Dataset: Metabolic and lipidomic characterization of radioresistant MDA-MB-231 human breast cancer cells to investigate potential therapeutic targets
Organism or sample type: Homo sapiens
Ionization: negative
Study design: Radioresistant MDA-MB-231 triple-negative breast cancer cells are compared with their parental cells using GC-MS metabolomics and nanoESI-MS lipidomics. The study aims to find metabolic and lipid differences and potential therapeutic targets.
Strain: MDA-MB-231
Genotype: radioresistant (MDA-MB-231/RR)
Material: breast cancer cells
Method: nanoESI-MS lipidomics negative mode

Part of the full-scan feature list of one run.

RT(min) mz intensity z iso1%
0.82 747.6 8.9e3 1 57
0.82 608.3 8.1e3 - -
0.82 564.1 1.5e4 - -
0.82 536.7 1.2e4 - -
0.82 586.1 9.6e3 - -
0.82 608.7 8.5e3 - -
0.82 789.5 7.8e3 - -
0.82 788.1 1.4e4 - -
0.82 584.0 8.8e3 - -
0.82 610.9 8.2e3 - -
0.83 535.1 1.3e4 - -
0.83 594.3 1.1e4 - -
0.83 760.4 9.0e3 - -
0.83 564.5 1.2e4 - -
0.83 785.6 1.2e4 - -
0.84 584.3 1.3e4 - -
0.84 586.5 1.1e4 - -
0.84 566.1 9.8e3 - -
0.84 885.6 1.3e4 - -
0.84 563.7 1.2e4 - -
0.84 558.9 8.2e3 - -
0.84 536.4 8.0e3 - -
0.85 537.0 1.6e4 - -
0.85 747.6 9.7e3 - -
0.85 535.4 1.2e4 - -
0.85 558.9 8.2e3 - -
0.85 610.7 8.2e3 - -
0.87 885.7 1.0e4 - -
0.87 609.0 8.7e3 - -
0.87 565.1 1.5e4 - -
0.88 788.7 9.3e3 - -
0.88 539.1 7.9e3 - -
0.88 785.1 7.6e3 - -
0.89 564.2 1.4e4 - -
0.89 594.2 1.0e4 - -
0.89 583.2 8.6e3 - -
0.89 562.2 9.6e3 - -
0.90 747.6 9.0e3 - -
0.90 787.9 8.9e3 - -
0.90 787.4 7.7e3 - -
0.90 536.7 1.3e4 - -
0.90 584.1 9.6e3 - -
0.90 561.4 8.5e3 - -
0.90 616.1 7.6e3 - -
0.90 564.5 1.1e4 - -
0.91 585.4 1.4e4 - -
0.91 534.8 8.8e3 - -
0.91 584.9 1.9e4 - -
0.91 787.0 8.6e3 - -
0.91 537.2 1.7e4 - -
0.91 584.4 1.4e4 - -
0.91 587.1 1.2e4 - -
0.92 582.5 7.6e3 - -
0.92 566.4 7.6e3 - -
0.93 562.3 1.1e4 - -
0.93 586.1 1.1e4 - -
0.93 583.9 9.1e3 - -
0.93 788.4 1.3e4 - -
0.93 584.1 1.2e4 - -
0.93 609.2 8.2e3 - -
0.93 759.9 8.1e3 - -
0.94 565.2 1.5e4 - -
0.94 535.1 1.1e4 - -
0.94 789.5 8.1e3 - -
0.94 563.1 2.3e4 - -
0.94 610.7 8.1e3 - -
0.95 537.0 1.6e4 - -
0.95 594.2 1.0e4 - -
0.95 885.7 9.4e3 - -
0.95 608.9 9.1e3 - -
0.95 759.9 7.7e3 - -
0.95 585.2 1.9e4 - -
0.95 584.5 1.4e4 - -
0.95 885.6 1.0e4 1 50
0.95 536.5 9.2e3 - -
0.96 785.3 9.0e3 - -
0.96 561.2 8.7e3 - -
0.96 807.9 8.2e3 - -
0.96 885.4 7.6e3 - -
0.97 593.8 7.7e3 1 59
0.97 786.5 1.4e4 - -
0.97 563.3 2.0e4 1 57
0.97 535.2 1.1e4 - -
0.98 561.7 7.7e3 - -
0.98 562.1 1.0e4 - -
0.98 563.8 1.1e4 - -
0.98 587.1 1.0e4 - -
0.99 536.1 7.7e3 - -
0.99 594.2 1.2e4 - -
0.99 559.1 8.7e3 - -
0.99 536.8 1.3e4 - -
1.00 534.9 1.1e4 - -
1.00 747.6 7.8e3 - -
1.00 584.4 1.1e4 - -
1.00 616.1 7.7e3 - -
1.00 565.8 7.6e3 - -
1.00 564.1 1.5e4 - -
1.01 582.9 8.5e3 - -
1.01 747.6 8.2e3 - -
1.01 608.3 7.5e3 - -
1.01 586.9 1.1e4 1 61
1.01 562.2 9.6e3 - -
1.01 585.8 9.0e3 - -
1.01 537.1 1.7e4 - -
1.01 789.1 8.9e3 - -
1.02 885.6 1.1e4 - -
1.02 565.1 1.6e4 - -
1.03 566.1 1.0e4 - -
1.03 594.3 1.0e4 1 58
1.03 536.1 7.9e3 - -
1.03 608.3 7.7e3 - -
1.04 785.9 1.4e4 - -
1.04 610.8 8.2e3 - -
1.04 760.4 9.1e3 - -
1.04 584.8 1.9e4 - -
1.04 584.1 9.8e3 - -
1.05 747.6 9.2e3 1 68
1.05 787.8 8.1e3 - -
1.05 759.8 7.9e3 - -
1.05 539.1 7.5e3 - -
1.05 537.0 1.6e4 - -
1.06 786.2 1.3e4 1 64
1.06 559.0 8.9e3 - -
1.06 565.0 1.6e4 - -
1.06 535.2 1.3e4 - -
1.06 610.9 7.8e3 1 61
1.06 608.9 7.9e3 - -
1.07 534.8 1.1e4 - -
1.07 586.8 1.1e4 - -
1.07 562.1 8.4e3 - -
1.07 583.1 8.0e3 - -
1.08 563.1 2.4e4 1 58
1.08 594.3 1.1e4 - -
1.08 788.1 1.1e4 - -
1.08 565.3 1.5e4 - -
1.08 760.1 8.7e3 - -
1.09 566.1 9.3e3 - -
1.09 785.4 9.8e3 - -
1.09 586.8 9.6e3 - -
1.09 562.0 8.7e3 - -
1.09 594.0 8.3e3 - -
1.09 539.1 8.1e3 - -
1.10 760.6 8.1e3 1 75
1.10 787.8 8.6e3 - -
1.10 582.8 8.1e3 - -
1.10 565.9 7.5e3 - -
1.10 584.9 2.0e4 - -
1.10 535.3 1.0e4 - -
1.11 537.0 1.8e4 - -
1.11 760.2 9.6e3 - -
1.11 562.5 1.1e4 - -
1.12 583.9 1.0e4 - -
1.12 594.2 1.0e4 - -
1.12 561.1 8.4e3 - -
1.12 747.6 9.3e3 - -
1.12 759.8 7.4e3 - -
1.12 564.4 1.5e4 - -
1.12 885.6 8.9e3 - -
1.13 564.0 1.3e4 - -
1.13 564.5 1.2e4 - -
1.13 536.2 9.6e3 - -
1.13 608.8 8.1e3 - -
1.14 586.1 1.0e4 - -
1.14 562.0 9.1e3 - -
1.14 747.6 8.4e3 - -
1.14 786.4 1.1e4 - -
1.14 885.6 9.2e3 - -
1.14 610.1 8.7e3 - -
1.14 586.3 1.1e4 - -
1.14 535.9 8.1e3 - -
1.14 564.7 1.2e4 - -
1.14 562.3 1.0e4 - -
1.14 561.1 9.3e3 - -
1.14 596.2 8.3e3 - -
1.15 559.0 8.5e3 - -
1.15 585.0 2.0e4 - -
1.16 565.0 1.6e4 - -
1.16 563.8 1.2e4 - -
1.16 582.7 9.0e3 - -
1.17 584.2 1.0e4 - -
1.17 760.8 8.7e3 - -
1.17 583.0 9.2e3 - -
1.17 563.3 2.0e4 - -
1.17 607.0 7.7e3 - -
1.18 787.7 1.1e4 - -
1.18 747.6 8.4e3 - -
1.18 785.8 1.6e4 - -
1.18 564.0 1.5e4 - -
1.18 587.3 9.5e3 - -
1.18 536.1 9.5e3 - -
1.18 760.4 9.0e3 1 60
1.18 608.3 8.9e3 - -
1.18 786.4 1.5e4 1 56
1.18 610.3 9.1e3 - -
1.19 788.5 1.5e4 1 51
1.19 562.1 9.8e3 - -
1.19 611.2 8.4e3 - -
1.19 808.3 7.4e3 - -
1.19 807.7 8.6e3 1 69
1.19 760.2 9.6e3 1 74
